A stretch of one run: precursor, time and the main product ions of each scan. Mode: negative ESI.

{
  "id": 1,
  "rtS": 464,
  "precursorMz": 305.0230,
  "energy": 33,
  "peakList": [[202.0788, 100], [203.0867, 48], [59.0137, 27], [141.0167, 27], [201.0712, 11]]
}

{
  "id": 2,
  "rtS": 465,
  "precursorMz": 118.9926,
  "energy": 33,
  "peakList": [[76.9700, 100], [94.9807, 25], [66.0098, 16], [118.9945, 15], [101.0065, 11], [92.0128, 9], [60.9751, 7], [61.9885, 5], [117.0017, 5], [93.0207, 4]]
}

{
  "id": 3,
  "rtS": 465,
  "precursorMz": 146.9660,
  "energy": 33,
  "peakList": [[61.9884, 100], [146.9660, 12]]
}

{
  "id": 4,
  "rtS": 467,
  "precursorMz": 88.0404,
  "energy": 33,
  "peakList": [[88.0404, 100], [62.7267, 4]]
}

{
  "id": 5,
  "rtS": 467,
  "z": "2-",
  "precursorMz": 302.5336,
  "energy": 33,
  "peakList": [[111.0201, 100], [78.9590, 70], [202.0788, 53], [203.0863, 35], [563.0671, 29], [282.0381, 26], [302.5343, 25], [158.9251, 25], [494.0448, 25], [96.9698, 23], [176.9367, 12], [300.0508, 8], [61.9885, 6], [57.3866, 5]]
}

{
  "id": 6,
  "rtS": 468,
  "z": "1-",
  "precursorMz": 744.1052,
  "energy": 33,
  "peakList": [[202.0788, 100], [562.0347, 88], [203.0871, 55], [78.9590, 44], [448.0056, 21], [201.0721, 13], [312.9502, 12], [134.0469, 11], [490.0107, 9], [202.1005, 9], [211.0020, 6], [429.9918, 6], [684.0911, 6], [266.8306, 6]]
}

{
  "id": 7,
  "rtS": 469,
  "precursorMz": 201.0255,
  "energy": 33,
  "peakList": [[59.0138, 100], [201.0255, 57], [157.0354, 4]]
}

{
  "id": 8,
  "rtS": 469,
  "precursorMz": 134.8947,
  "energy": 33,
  "peakList": [[134.8947, 100], [66.0098, 13], [108.0314, 9], [93.0208, 9], [75.0088, 5], [99.9259, 3], [117.0087, 1]]
}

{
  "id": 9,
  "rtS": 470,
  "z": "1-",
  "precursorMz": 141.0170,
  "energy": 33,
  "peakList": [[59.0139, 100], [141.0171, 9]]
}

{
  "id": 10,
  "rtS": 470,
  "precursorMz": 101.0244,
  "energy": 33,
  "peakList": [[57.0346, 100], [101.0244, 39]]
}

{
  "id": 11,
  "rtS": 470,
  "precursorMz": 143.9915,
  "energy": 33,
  "peakList": [[61.9884, 100], [99.9259, 5]]
}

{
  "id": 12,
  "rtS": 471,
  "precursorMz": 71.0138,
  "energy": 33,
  "peakList": [[71.0138, 100], [57.6490, 10]]
}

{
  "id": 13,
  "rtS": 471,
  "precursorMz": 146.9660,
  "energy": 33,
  "peakList": [[61.9884, 100], [146.9660, 12]]
}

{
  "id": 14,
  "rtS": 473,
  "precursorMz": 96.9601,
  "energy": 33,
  "peakList": [[96.9602, 100], [78.9592, 2], [79.9574, 2]]
}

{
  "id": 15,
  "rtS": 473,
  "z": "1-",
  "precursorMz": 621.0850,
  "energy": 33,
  "peakList": [[621.0854, 100], [78.9590, 78], [158.9254, 67], [202.0788, 61], [380.0149, 52], [604.0593, 35], [282.0378, 33], [203.0866, 29], [96.9696, 20], [176.9361, 17], [362.0036, 7], [201.0704, 6], [69.0106, 5], [300.0488, 4]]
}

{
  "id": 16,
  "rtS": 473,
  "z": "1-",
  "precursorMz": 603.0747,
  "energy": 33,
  "peakList": [[603.0737, 100], [202.0788, 72], [158.9252, 58], [78.9590, 52], [203.0859, 36], [282.0368, 16], [380.0150, 13], [96.9698, 10], [176.9356, 6], [362.0054, 5], [67.0093, 4], [201.0708, 4], [381.9827, 4]]
}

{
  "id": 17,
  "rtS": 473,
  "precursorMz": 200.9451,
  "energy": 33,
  "peakList": [[59.0138, 100], [200.9450, 21], [118.9422, 5]]
}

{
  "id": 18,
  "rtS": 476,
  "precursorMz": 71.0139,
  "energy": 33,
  "peakList": [[71.0139, 100], [67.7935, 11]]
}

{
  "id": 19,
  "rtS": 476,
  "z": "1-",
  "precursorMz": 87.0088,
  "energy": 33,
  "peakList": [[87.0089, 100], [87.0458, 29]]
}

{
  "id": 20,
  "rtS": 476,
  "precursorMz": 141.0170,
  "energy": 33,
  "peakList": [[59.0138, 100], [141.0170, 9]]
}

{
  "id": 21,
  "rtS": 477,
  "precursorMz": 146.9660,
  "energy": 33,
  "peakList": [[61.9883, 100], [146.9659, 13]]
}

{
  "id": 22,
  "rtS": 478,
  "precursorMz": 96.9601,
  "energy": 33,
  "peakList": [[96.9602, 100], [78.9591, 10], [78.9649, 2], [79.9572, 2]]
}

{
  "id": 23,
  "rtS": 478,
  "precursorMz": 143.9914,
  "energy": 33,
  "peakList": [[61.9884, 100], [99.9258, 5]]
}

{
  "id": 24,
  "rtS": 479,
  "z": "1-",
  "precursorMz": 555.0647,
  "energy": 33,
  "peakList": [[202.0788, 100], [555.0652, 87], [78.9591, 80], [203.0862, 48], [96.9697, 38], [290.9682, 36], [158.9254, 25], [176.9367, 20], [538.0391, 12], [201.0713, 11], [272.9569, 8], [192.9911, 7]]
}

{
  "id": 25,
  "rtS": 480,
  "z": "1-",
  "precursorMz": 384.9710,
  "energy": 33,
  "peakList": [[202.0788, 100], [203.0867, 53], [168.9895, 22], [201.0712, 10]]
}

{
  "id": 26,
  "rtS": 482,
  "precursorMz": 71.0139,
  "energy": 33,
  "peakList": [[71.0139, 100], [55.5061, 12]]
}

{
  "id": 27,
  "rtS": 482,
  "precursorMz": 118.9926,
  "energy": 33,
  "peakList": [[76.9700, 100], [94.9806, 22], [66.0098, 18], [118.9942, 13], [101.0067, 12], [60.9752, 8], [92.0128, 7], [117.0016, 4]]
}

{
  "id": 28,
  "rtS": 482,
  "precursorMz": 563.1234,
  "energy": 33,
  "peakList": [[202.0788, 100], [563.1242, 49], [203.0865, 43], [201.0721, 11], [306.0757, 7], [78.9591, 7], [224.0685, 6], [304.0592, 5], [272.0901, 5], [128.0349, 5], [102.1025, 5], [540.2623, 5], [113.0359, 4], [363.0895, 4]]
}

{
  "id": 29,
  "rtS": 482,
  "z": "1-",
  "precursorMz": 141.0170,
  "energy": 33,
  "peakList": [[59.0138, 100], [60.0172, 99], [61.9884, 32]]
}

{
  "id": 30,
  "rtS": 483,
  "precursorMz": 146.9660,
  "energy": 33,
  "peakList": [[61.9883, 100], [146.9658, 10]]
}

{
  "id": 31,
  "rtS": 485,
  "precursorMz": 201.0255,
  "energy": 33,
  "peakList": [[59.0139, 100], [201.0256, 63], [157.0360, 6], [116.9289, 5], [78.9593, 5]]
}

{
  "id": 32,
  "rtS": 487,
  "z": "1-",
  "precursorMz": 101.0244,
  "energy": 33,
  "peakList": [[57.0346, 100], [101.0245, 40]]
}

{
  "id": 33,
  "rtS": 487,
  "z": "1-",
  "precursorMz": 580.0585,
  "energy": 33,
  "peakList": [[580.0594, 100], [202.0788, 89], [96.9696, 72], [78.9591, 70], [241.0119, 44], [203.0862, 37], [338.9871, 28], [563.0320, 23], [158.9250, 18], [201.0714, 9], [338.0396, 7], [176.9363, 7], [562.0463, 6], [320.9763, 5]]
}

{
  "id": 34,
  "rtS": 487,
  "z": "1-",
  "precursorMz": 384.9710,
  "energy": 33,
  "peakList": [[202.0788, 100], [203.0868, 46], [168.9896, 30], [201.0707, 10]]
}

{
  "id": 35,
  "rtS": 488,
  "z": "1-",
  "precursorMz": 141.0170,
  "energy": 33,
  "peakList": [[59.0138, 100], [141.0170, 9]]
}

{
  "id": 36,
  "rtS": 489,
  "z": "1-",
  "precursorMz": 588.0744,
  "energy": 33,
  "peakList": [[202.0788, 100], [588.0830, 96], [203.0863, 50], [78.9590, 48], [158.9261, 17], [326.0428, 15], [201.0706, 10], [328.0591, 10], [442.0161, 9], [344.0398, 8], [150.0422, 8], [424.0099, 7], [150.0185, 6], [304.9856, 5]]
}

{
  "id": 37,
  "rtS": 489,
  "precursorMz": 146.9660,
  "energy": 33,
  "peakList": [[61.9883, 100], [146.9658, 12]]
}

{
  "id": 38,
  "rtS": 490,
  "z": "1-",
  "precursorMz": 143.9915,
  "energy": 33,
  "peakList": [[61.9884, 100], [117.0211, 6], [99.9263, 6]]
}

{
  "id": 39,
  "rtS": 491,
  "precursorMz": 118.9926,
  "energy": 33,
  "peakList": [[76.9702, 100], [118.9939, 21], [94.9808, 20], [66.0099, 19], [101.0067, 12], [92.0130, 10], [60.9752, 9], [61.9882, 5], [117.0011, 4]]
}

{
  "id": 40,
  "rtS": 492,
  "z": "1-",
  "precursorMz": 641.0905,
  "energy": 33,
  "peakList": [[202.0788, 100], [543.0564, 49], [203.0863, 47], [94.9971, 21], [641.0876, 13], [173.0256, 12], [201.0711, 9], [96.9935, 5], [625.0521, 5], [78.9655, 4], [342.9461, 4], [561.0634, 4]]
}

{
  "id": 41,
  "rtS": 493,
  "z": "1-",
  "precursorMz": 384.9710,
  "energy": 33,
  "peakList": [[202.0788, 100], [203.0873, 48], [168.9893, 38], [201.0714, 9], [202.1006, 7], [112.0356, 5], [111.8668, 4]]
}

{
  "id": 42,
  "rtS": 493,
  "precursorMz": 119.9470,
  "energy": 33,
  "peakList": [[93.0206, 100], [61.9884, 46], [66.0096, 13], [119.9472, 10], [77.9694, 4]]
}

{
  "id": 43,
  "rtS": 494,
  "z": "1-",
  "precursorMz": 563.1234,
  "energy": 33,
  "peakList": [[202.0788, 100], [203.0870, 42], [563.1243, 36], [201.0712, 9], [128.0364, 6], [272.0875, 5], [304.0629, 4], [116.9970, 4]]
}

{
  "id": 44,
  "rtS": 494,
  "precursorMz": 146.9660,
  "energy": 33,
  "peakList": [[61.9883, 100], [146.9659, 12]]
}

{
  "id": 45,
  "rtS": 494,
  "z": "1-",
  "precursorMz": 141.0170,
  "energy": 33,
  "peakList": [[59.0139, 100], [141.0170, 9]]
}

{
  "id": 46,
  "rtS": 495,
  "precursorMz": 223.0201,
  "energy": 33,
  "peakList": [[202.0788, 100], [203.0864, 46], [59.0137, 19], [141.0170, 17], [201.0705, 9], [78.9184, 4]]
}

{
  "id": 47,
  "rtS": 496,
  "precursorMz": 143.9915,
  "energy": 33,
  "peakList": [[61.9884, 100], [99.9259, 5]]
}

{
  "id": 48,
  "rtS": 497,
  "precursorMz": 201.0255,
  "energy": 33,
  "peakList": [[59.0139, 100], [201.0256, 55], [157.0358, 5], [78.9592, 4]]
}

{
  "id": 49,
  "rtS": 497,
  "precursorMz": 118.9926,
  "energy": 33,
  "peakList": [[76.9701, 100], [94.9806, 24], [66.0099, 20], [118.9941, 17], [101.0068, 12], [60.9751, 10], [92.0128, 6], [117.0012, 5], [92.0254, 5], [61.9883, 4]]
}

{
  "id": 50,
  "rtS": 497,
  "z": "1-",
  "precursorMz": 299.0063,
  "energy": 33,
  "peakList": [[202.0788, 100], [203.0867, 48], [217.0034, 40], [59.0140, 20], [201.0715, 8], [174.9928, 6], [78.9592, 5]]
}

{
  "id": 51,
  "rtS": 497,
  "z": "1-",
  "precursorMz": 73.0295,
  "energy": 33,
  "peakList": [[73.0296, 100], [61.0537, 3], [53.7433, 3]]
}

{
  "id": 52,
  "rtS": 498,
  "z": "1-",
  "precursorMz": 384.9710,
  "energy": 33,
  "peakList": [[202.0788, 100], [203.0870, 48], [168.9893, 31], [201.0706, 9]]
}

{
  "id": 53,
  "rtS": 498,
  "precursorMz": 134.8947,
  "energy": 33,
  "peakList": [[134.8947, 100], [66.0098, 15], [108.0317, 10], [93.0205, 7], [99.9258, 4], [75.0087, 3], [92.0259, 1], [57.8937, 1]]
}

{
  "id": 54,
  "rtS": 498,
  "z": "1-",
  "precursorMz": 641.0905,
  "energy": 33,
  "peakList": [[202.0788, 100], [203.0869, 55], [543.0569, 31], [94.9971, 17], [641.0922, 9], [201.0708, 8], [173.0248, 5]]
}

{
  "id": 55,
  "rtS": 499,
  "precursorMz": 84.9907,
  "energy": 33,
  "peakList": [[84.9908, 100], [57.9934, 4], [68.8938, 2]]
}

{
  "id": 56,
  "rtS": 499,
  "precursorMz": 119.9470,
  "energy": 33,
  "peakList": [[93.0207, 100], [61.9884, 41], [66.0098, 16], [119.9471, 6]]
}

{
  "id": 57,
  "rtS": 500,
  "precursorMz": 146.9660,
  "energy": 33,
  "peakList": [[61.9884, 100], [146.9660, 12]]
}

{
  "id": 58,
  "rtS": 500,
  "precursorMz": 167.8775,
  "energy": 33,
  "peakList": [[167.8779, 100], [78.9593, 14], [139.1770, 10]]
}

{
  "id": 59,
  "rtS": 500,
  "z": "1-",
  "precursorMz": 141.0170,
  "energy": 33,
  "peakList": [[59.0138, 100], [141.0170, 10]]
}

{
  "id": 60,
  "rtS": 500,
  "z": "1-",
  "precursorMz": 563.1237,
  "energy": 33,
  "peakList": [[202.0788, 100], [203.0865, 43], [563.1205, 27], [201.0701, 10], [224.0669, 6], [306.0747, 6], [202.0545, 4]]
}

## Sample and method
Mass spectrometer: Thermo Orbitrap Exploris 120
Sample: run type: pooled QC; material: Colon; chromatography: HILIC; ACQUITY UPLC BEH Amide (150 x 2.1 mm, 1.7 μm)
Project: The colon tissues from TIGARf/f mice,DSS-induced TIGARf/f mice,TIGARf/fVil1-Cre mice and DSS-induced TIGARf/fVil1-Cre mice
Repository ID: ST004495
